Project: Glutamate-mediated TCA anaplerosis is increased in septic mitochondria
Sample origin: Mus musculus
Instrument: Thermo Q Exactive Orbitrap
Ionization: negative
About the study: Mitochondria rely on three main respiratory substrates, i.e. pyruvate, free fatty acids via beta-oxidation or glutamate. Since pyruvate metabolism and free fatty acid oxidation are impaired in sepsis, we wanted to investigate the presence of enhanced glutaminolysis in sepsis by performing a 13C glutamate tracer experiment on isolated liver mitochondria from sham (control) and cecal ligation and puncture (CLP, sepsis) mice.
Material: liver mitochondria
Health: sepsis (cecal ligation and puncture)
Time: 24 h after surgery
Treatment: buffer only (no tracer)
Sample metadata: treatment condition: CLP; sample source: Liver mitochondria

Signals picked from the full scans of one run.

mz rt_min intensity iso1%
104.036 1.37 4.3e6 3
131.047 1.37 2.4e6 4
361.139 1.37 1.4e6 11
188.068 1.37 7.5e5 7
74.025 1.37 6.3e5 -
113.036 1.37 4.4e5 -
388.151 1.37 4.1e5 -
272.087 1.37 3.6e5 -
331.129 1.37 3.2e5 -
253.087 1.37 2.6e5 -
266.089 1.37 2.4e5 -
78.959 1.37 2.1e5 -
573.222 1.37 1.8e5 -
402.166 1.38 1.8e6 16
134.046 1.38 1.2e6 4
471.154 1.38 7.8e5 13
236.079 1.38 3.9e5 -
184.073 1.38 3.9e5 -
313.114 1.38 2.5e5 -
227.066 1.38 2.4e5 -
334.127 1.38 2.0e5 -
118.051 1.38 3.2e6 10
202.084 1.38 3.1e6 8
127.052 1.38 1.8e6 6
381.112 1.38 1.5e6 10
128.036 1.38 1.1e6 6
161.057 1.38 8.1e5 -
280.105 1.38 3.3e5 -
345.144 1.38 2.3e5 -
307.116 1.38 2.1e5 -
339.064 1.38 1.9e5 -
175.073 1.39 2.1e6 7
191.068 1.39 1.8e6 5
88.041 1.39 1.4e6 3
218.079 1.39 1.2e6 7
79.958 1.39 8.5e5 -
332.170 1.39 7.9e5 13
291.144 1.39 4.4e5 11
384.121 1.39 2.9e5 -
292.060 1.39 2.7e5 -
